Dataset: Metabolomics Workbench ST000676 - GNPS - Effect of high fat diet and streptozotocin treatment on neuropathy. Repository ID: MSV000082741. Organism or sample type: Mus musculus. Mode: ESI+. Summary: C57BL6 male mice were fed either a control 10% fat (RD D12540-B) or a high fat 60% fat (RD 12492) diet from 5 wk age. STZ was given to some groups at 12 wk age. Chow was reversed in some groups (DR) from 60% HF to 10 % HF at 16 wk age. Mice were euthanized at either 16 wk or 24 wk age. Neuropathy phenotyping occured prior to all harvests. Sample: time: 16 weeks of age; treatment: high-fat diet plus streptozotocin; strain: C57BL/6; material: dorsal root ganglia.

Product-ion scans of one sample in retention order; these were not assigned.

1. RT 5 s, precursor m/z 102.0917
60.0457 999
60.0826 155
102.0895 769

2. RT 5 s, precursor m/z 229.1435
54.9399 344
55.0587 49
59.0643 204
83.0908 242
127.9536 676
128.0745 300
146.9151 483
169.0932 86
171.1237 260
187.1025 91
187.1469 999
193.1217 277

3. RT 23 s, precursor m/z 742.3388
112.8950 383
136.9403 300
218.9416 397
292.8766 999
300.9472 716
316.9208 647
398.9208 298
464.7843 358
464.9486 352
480.9221 485
562.9327 852
578.9044 422
644.6542 327
644.9320 310

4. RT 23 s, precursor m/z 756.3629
112.8959 330
136.9389 409
268.8301 313
270.8277 372
292.8720 753
294.8766 404
316.9168 389
502.6902 390
524.7438 322
576.6299 365
658.6229 999
658.9604 324
674.6066 346
707.2539 705

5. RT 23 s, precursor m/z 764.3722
112.8949 435
136.9405 427
234.9171 518
268.8289 515
270.8326 554
292.8729 999
294.8725 667
316.9168 438
336.6891 587
568.5412 473
584.6896 437
666.5401 987
666.7283 459
764.3779 660

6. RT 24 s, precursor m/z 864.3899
234.9170 338
292.8749 999
308.8505 496
316.9178 395
332.8940 460
472.8602 416
488.8252 853
496.8936 197
570.8317 588
586.8076 690
668.8262 343
684.7843 217
766.7899 843
834.1621 231

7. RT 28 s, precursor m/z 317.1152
136.9401 999
218.9431 529
234.9167 222
317.1146 782

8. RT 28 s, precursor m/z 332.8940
136.9394 999
234.9165 903
332.8929 372

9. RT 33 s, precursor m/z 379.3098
88.1134 696
164.0240 156
232.0786 124
250.0855 120
292.2054 156
295.2044 400
304.1936 199
305.1856 213
305.1985 112
330.2163 190
334.9273 160
361.2405 166
362.1223 999
362.2420 386

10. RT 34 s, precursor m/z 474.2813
59.0633 639
60.0648 106
88.0770 67
88.1139 999
99.0939 144
119.0864 81
281.1390 53
414.2071 899
415.2162 221
428.2112 61
439.3312 71

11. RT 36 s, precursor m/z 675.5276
140.1438 12
299.3334 11
300.2773 308
376.2579 164
398.2341 10
409.1578 10
437.1970 52
460.4151 157
486.4222 25
486.4449 15
487.9038 440
488.3970 19
599.5494 209
675.5267 999

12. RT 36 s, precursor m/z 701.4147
326.1632 100
376.2596 999
701.4119 946

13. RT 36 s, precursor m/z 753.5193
376.2584 599
377.2627 999
378.2657 580
453.1714 30
753.5153 781

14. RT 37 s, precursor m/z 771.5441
376.2570 514
377.2626 980
378.1980 58
378.2657 999
379.2678 373
393.2875 311
394.2878 659
395.2918 686
396.2943 273
398.2448 23
754.5213 328
771.5438 936

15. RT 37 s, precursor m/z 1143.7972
376.2582 668
393.2855 999
751.5087 349
768.5363 816
1143.7891 191

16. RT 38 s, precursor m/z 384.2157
59.0633 178
81.0724 15
88.1150 9
149.1314 17
157.1036 47
309.1957 12
338.2109 17
366.3014 18
367.2164 27
367.2778 27
384.2168 999

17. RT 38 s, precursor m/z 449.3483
74.0985 113
194.1172 5
302.1765 6
376.2582 101
432.1830 10
432.2271 5
449.3485 999

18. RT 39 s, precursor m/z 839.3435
88.1139 24
425.1347 237
453.1654 999
463.3634 601
464.3639 739
839.3389 242

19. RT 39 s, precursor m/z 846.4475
119.0863 85
135.0814 22
281.1409 72
397.2065 29
415.2104 999
432.2374 512
661.6161 39
846.4390 427

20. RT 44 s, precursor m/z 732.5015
318.2998 999
357.3322 65
398.2479 36
453.1650 101
454.1733 143
454.2000 22
732.5087 225

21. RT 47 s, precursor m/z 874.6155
460.4102 999
689.6404 115
874.6224 603

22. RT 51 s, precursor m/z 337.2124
59.0633 999
149.0634 34
214.9508 20
224.0858 28
231.1758 21
256.9685 22
277.1663 23
279.0963 85
319.2584 91
319.2775 33

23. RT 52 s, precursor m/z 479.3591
88.1131 151
102.1259 8
253.1612 13
392.2540 48
438.1192 17
444.3140 28
444.3319 6
462.2290 12
479.3573 999

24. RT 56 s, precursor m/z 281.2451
57.0705 25
109.1041 28
121.0286 72
123.0328 72
127.1078 30
149.0231 585
150.0261 766
151.0279 999
205.0833 27
206.0851 63
206.0988 25
207.0954 203
245.2268 37
263.2392 29

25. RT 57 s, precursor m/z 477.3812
59.0644 22
60.0804 6
102.1284 140
135.0723 10
363.3071 66
376.2592 32
417.2850 6
442.2891 6
460.2278 9
460.2741 24
477.3842 999

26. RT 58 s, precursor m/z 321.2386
56.0681 16
58.0644 16
59.0729 17
69.0720 22
98.9809 43
130.1281 19
169.1198 14
181.1653 22
230.1511 25
239.1327 46
247.1789 26
263.2088 79
303.2434 28
321.2418 999

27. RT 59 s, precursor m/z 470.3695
88.1180 195
102.1270 252
113.0574 999
133.0855 360
167.0269 161
184.0709 339
221.1364 186
247.1305 458
410.1808 337
411.1103 422
411.2320 253
453.2214 974
453.3183 266
453.3466 753

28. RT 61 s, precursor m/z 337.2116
59.0617 758
250.2156 21
279.0892 46
292.2055 22
319.2210 17
337.2124 999

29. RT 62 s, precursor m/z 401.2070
59.0630 181
88.1123 562
89.1157 253
178.1610 13
341.0891 54
343.2798 18
366.3016 74
401.2018 999

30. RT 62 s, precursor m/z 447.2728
173.1357 84
281.2296 107
309.2212 177
327.2363 304
337.2127 262
355.2258 160
355.2590 206
365.1454 148
383.2599 178
386.9504 84
401.2638 221
401.2855 237
429.2630 999
447.2737 882

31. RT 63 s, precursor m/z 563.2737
59.0590 22
59.0659 31
267.1681 24
285.1593 25
292.2055 33
466.4070 31
483.4091 32
563.2747 999

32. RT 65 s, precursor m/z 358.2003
59.0627 22
184.1143 35
227.1652 22
256.9637 135
284.2359 224
285.2386 999
300.2898 30
300.3034 24
309.2343 24
313.1485 32
323.2960 22
341.0921 292
341.2311 31
341.2971 113

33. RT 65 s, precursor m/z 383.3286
59.0628 20
81.0722 12
121.0208 24
149.0563 44
149.1314 8
157.1028 23
175.1070 17
274.2783 8
301.1407 363
322.9792 15
365.2815 9
365.3129 14
366.2845 9
383.3296 999

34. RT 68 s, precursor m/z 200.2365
54.9874 53
56.9695 25
57.0743 29
71.0864 23
71.9525 35
98.9756 915
140.0020 229
158.9937 158
159.0320 179
200.2368 999

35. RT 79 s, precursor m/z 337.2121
59.0628 999
135.0818 22
145.0677 38
187.1115 24
215.1487 20
279.0918 66
279.2349 23
296.2336 48
319.2679 37
337.2133 926

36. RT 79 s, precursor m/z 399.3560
57.0746 84
59.0615 139
85.0309 49
101.0957 100
143.0097 53
199.0742 620
299.1605 999
311.1688 70
317.1064 50
338.9643 123
340.2675 73
363.2334 64
381.2367 92
381.3266 170

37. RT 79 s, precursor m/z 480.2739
337.2650 41
338.1826 22
339.2518 999
379.1530 37
471.8228 31
480.2754 549

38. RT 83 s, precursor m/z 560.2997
59.0625 226
59.0884 6
439.9367 13
502.3652 14
525.3735 11
525.9106 11
560.3024 999

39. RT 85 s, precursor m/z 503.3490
270.0667 107
310.1406 96
359.2026 135
360.2081 241
361.2686 91
362.2782 697
391.2535 105
427.3011 136
446.1880 115
447.1844 290
467.3362 147
467.3528 217
485.2849 160
486.3525 999

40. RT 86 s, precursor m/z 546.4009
89.0608 11
121.0641 9
133.0854 18
165.0904 11
177.1103 10
184.0730 112
209.1156 7
247.2051 16
291.2303 34
335.2525 11
403.2352 46
528.3315 10
529.3720 216
546.3953 999

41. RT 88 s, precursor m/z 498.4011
124.9938 31
133.0863 104
182.9926 38
184.0711 509
185.0757 369
186.0779 315
327.2063 38
372.9730 100
439.2296 59
480.3469 31
481.3363 31
481.3705 431
481.3972 77
498.4060 999

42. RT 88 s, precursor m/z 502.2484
133.0835 19
165.0874 16
177.1118 13
247.2088 20
253.0687 38
269.0636 32
291.2325 39
317.0330 20
359.2060 60
361.2689 25
446.1891 85
484.2791 22
485.3452 220
502.2473 999

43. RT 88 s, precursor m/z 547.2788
59.0634 71
89.0606 24
133.0872 38
166.0912 22
177.1089 22
184.0724 176
185.0763 48
247.2056 20
248.2087 28
292.2377 61
404.2300 38
502.2392 27
530.3669 342
547.2855 999

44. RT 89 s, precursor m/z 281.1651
65.0402 21
98.9781 46
121.0282 34
122.0337 36
123.0323 26
149.0236 629
150.0265 784
151.0277 999
205.0835 45
206.0856 85
207.0913 178
263.2384 56
281.1669 375

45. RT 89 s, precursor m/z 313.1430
59.0612 37
91.0551 791
121.0303 158
149.0227 973
149.0615 187
191.0704 46
205.0838 301
239.0752 34
255.2505 28
268.2544 29
277.2143 37
295.2146 30
296.2580 38
313.1453 999

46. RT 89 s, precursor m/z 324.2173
59.0474 29
67.0552 21
111.0766 27
131.0716 22
149.0211 263
205.0877 130
279.1618 263
289.1672 43
289.2522 22
307.2088 50
307.2463 67
307.2665 67
307.2838 22
324.2188 999

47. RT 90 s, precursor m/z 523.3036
184.0718 579
185.0760 102
340.3007 33
505.3399 41
506.2112 82
523.3074 999

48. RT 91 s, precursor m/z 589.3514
88.0769 45
88.1151 191
101.1073 62
155.0624 7
301.1417 90
311.2211 37
321.2741 62
376.2694 100
518.3088 39
529.2431 44
572.3983 14
589.3593 999

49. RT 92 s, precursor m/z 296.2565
121.0282 26
149.0228 999
205.0846 205
279.1578 241

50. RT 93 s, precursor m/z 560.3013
59.0626 110
71.0622 10
104.1054 6
162.9528 21
211.1414 6
501.2265 18
501.2433 27
542.9177 38
543.3914 71
543.4111 92
560.3073 999

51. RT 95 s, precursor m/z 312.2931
59.0638 45
109.1000 56
119.0915 47
149.0258 61
239.1344 62
254.2469 184
277.2063 43
284.2949 471
294.2829 123
295.1528 71
295.1912 193
295.2148 82
295.2312 87
312.2905 999

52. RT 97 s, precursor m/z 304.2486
55.0556 26
69.0712 295
71.0511 24
111.1155 919
113.0594 49
199.1684 999
255.1899 22
255.2274 29
287.1473 32
287.2204 529
304.2513 569

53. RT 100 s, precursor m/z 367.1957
88.0780 6
88.1125 165
89.1160 58
97.9656 7
145.0290 11
149.0607 10
191.0363 22
219.0634 15
231.0696 15
247.0197 7
259.1043 15
307.1555 8
349.2496 6
367.1919 999

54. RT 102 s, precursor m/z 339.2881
57.0736 59
59.0622 234
60.0669 145
98.9788 57
121.0635 80
145.1094 75
149.0954 209
158.9955 79
163.1144 80
256.9612 297
279.0581 121
321.2736 158
322.2118 205
339.2921 999

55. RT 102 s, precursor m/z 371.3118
59.0633 999
129.0526 44
165.0866 99
227.1258 203
228.1275 101
272.2215 95
282.2693 396
282.2831 145
293.1862 66
318.2839 103
336.3112 70
353.3566 253
353.3810 180
354.2879 217

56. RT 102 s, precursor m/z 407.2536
59.0612 31
59.0688 31
71.0897 50
87.0575 139
98.9850 20
98.9910 59
129.1080 68
137.1373 70
155.0078 265
347.2061 37
407.2522 999

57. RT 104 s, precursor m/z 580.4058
184.0723 137
282.2878 25
301.1403 379
302.1434 335
476.2173 24
492.2315 45
504.3532 55
518.2436 44
520.2351 69
520.2562 37
522.3553 999
580.4126 203

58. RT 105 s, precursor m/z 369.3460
59.0626 999
88.1123 31
89.1214 62
255.2073 158
282.2719 166
284.2364 222
301.1500 114
312.2663 174
312.2746 116
351.3135 62
352.2957 62

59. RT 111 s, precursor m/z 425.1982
59.0642 32
89.0614 32
133.0814 41
155.0103 194
240.1481 33
254.2563 40
343.2043 47
365.1774 40
390.2839 42
407.2552 34
407.3446 111
408.2643 441
408.3364 240
425.1934 999

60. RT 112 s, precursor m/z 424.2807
71.0877 41
81.0691 25
89.0591 42
133.0885 24
155.0106 263
239.1486 154
239.1589 35
253.2556 111
304.2107 65
406.3438 28
407.2549 826
407.3367 999
407.3719 84
424.2806 362

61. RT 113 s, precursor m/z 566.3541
59.0625 47
59.0681 23
149.0211 27
184.0719 9
301.1482 8
367.2789 249
372.2061 17
414.2331 36
490.3534 39
508.2911 69
508.3101 58
566.3540 999

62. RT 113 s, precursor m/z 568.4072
104.1063 21
184.0730 129
492.3413 62
510.3552 999
568.4087 171

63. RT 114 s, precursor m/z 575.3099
59.0634 90
149.0244 149
150.0236 66
205.0843 43
206.0895 102
279.1561 303
280.1607 192
297.2329 165
367.2747 17
493.3365 38
515.3157 29
517.2692 132
575.3058 999

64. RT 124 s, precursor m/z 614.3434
104.1066 40
451.2184 229
460.4131 20
473.2660 331
532.3369 896
554.3120 123
597.4534 81
597.4736 35
614.3383 999

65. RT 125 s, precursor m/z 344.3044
58.0676 21
98.9849 24
152.0627 14
174.9922 14
215.0264 16
233.0349 12
251.0025 19
268.3004 107
309.3154 14
327.0092 50
327.0788 339
327.2022 14
327.3207 19
344.3078 999

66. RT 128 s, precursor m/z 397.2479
119.0862 75
175.0159 653
231.0774 999
270.2297 222
287.1413 962
288.2403 214
306.2549 56
335.2925 59
352.3228 129
362.2768 124
362.3006 50
379.2893 56
380.2926 494
397.2509 636

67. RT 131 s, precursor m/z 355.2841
81.0708 27
149.0212 41
163.1457 38
245.2278 106
263.2375 234
279.1541 40
282.2878 31
295.1941 976
295.2404 31
296.1938 31
337.2744 199
337.3159 56
338.3473 52
355.2807 999

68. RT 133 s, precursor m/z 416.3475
59.0619 495
119.0855 56
227.1687 62
295.1995 239
296.1989 999
297.2776 687
297.2982 151
339.2501 38
356.2123 347
356.2580 58
381.3250 60
381.3412 50
399.2619 62
399.3155 62

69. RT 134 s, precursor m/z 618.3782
88.1148 136
340.3585 25
377.2636 54
455.3428 245
469.3545 30
498.2155 46
502.2642 31
558.3555 33
558.4431 298
577.4177 132
582.1971 122
583.4093 50
601.3981 34
618.3728 999

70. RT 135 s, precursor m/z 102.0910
60.0474 999
60.0836 147
84.0825 29
102.0927 979

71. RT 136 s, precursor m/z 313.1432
91.0553 710
95.0850 22
140.1164 21
149.0220 999
205.0870 297
239.0712 48
295.1952 670
295.2240 23
296.2026 31
313.1464 529

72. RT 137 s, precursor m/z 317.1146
96.0917 11
256.9572 43
256.9829 6
300.2226 13
300.2593 13
317.1160 999

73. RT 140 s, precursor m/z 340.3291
59.0633 248
123.1162 26
266.2892 48
282.2794 999
299.0009 20
322.2719 42
322.3221 21
323.2198 43
323.2502 43
323.3065 170

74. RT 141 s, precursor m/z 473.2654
59.0617 101
59.0673 53
88.1101 70
195.0739 28
282.3081 14
301.1249 32
301.1414 26
355.2225 38
413.2076 10
413.2581 83
415.2802 21
438.3841 43
473.2628 999

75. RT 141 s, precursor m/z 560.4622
242.2884 39
282.2787 442
282.3150 999
419.3139 689
499.1653 21
525.3571 29
543.3850 22
560.4655 165

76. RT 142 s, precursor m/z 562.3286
104.1089 41
282.3062 29
283.2758 11
283.3190 16
284.2844 34
284.3250 104
421.3230 30
441.2399 27
502.2707 35
503.2387 30
503.2614 87
518.2028 14
560.5334 15
562.3254 999

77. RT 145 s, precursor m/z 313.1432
59.0652 35
65.0398 32
91.0554 858
121.0322 22
121.1011 22
149.0226 999
173.0935 26
183.0648 20
205.0861 368
210.9308 22
212.1502 22
239.0655 31
255.2799 72
295.2974 194

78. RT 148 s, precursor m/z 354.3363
85.0994 44
111.1201 43
149.1238 39
294.2086 231
301.2915 64
319.2979 141
326.3581 38
336.2074 49
336.3225 53
337.2341 58
337.2563 58
337.3112 270
337.3309 87
354.3387 999

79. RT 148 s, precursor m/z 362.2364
199.1298 31
295.2310 40
321.2085 999
327.2457 109
327.2628 73
339.2110 51
345.1744 29
345.2521 23
345.2793 34

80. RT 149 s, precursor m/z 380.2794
60.0877 51
81.0210 44
102.1289 759
136.0758 54
150.0932 54
193.1416 348
221.1337 58
222.1437 297
238.1466 110
251.0445 191
321.2074 519
334.2709 130
339.1862 62
380.2754 999

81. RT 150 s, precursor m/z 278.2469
98.9774 107
115.0736 43
125.0625 26
149.0226 325
151.0762 21
158.0109 275
195.0662 24
205.0816 58
218.0683 59
236.1850 35
243.1377 45
260.1724 46
261.2447 28
278.2437 999

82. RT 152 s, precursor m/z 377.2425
59.0611 14
95.0828 12
98.9748 20
149.0196 19
217.0492 20
217.0607 17
235.0588 18
256.9077 6
256.9635 187
261.0403 51
292.2021 7
334.1648 7
336.1893 219
377.2435 999

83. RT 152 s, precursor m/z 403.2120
59.0636 24
59.0683 48
149.0566 76
284.2717 264
321.2079 999
329.1396 38
343.1972 290
345.2755 116

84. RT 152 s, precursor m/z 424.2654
59.0629 135
105.0678 120
105.0744 542
105.0890 120
123.0832 130
149.0196 143
239.1420 999
301.1618 510
305.2305 103
308.2991 309
322.2089 105
323.2054 309
323.2434 317
392.3025 465

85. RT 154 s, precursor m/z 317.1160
98.9733 12
128.9555 17
142.0860 12
149.0552 40
196.9155 10
256.2616 46
256.9652 126
257.2657 97
264.2449 16
272.2816 14
276.2951 49
299.2369 34
300.2632 21
317.1145 999

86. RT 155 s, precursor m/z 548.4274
270.2787 999
270.3148 246
531.2577 23
531.2816 167

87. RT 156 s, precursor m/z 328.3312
59.0630 535
153.0684 17
174.9955 29
270.2798 107
292.2996 52
292.3157 14
293.2165 14
293.2359 14
310.3125 515
310.3415 19
310.3628 19
311.2598 27
311.2974 191
328.3266 999

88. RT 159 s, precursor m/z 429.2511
59.0618 90
85.0304 89
88.1117 99
295.1950 999
309.2087 472
311.2926 179
327.1467 131
369.2252 312
370.3016 243
370.3697 113
371.3724 174
383.3383 79
411.2923 219
412.1662 165

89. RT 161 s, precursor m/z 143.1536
59.0624 136
60.0472 41
83.0009 10
84.0849 95
101.1081 132
102.0906 154
125.1021 22
125.1137 6
143.1540 999

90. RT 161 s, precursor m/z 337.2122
59.0627 999
279.0869 36
279.1000 25
319.3067 28
337.2125 719

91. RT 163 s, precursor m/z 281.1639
121.0283 49
122.0302 74
149.0239 572
150.0267 813
151.0281 999
206.0901 100
207.0904 223
281.1637 338
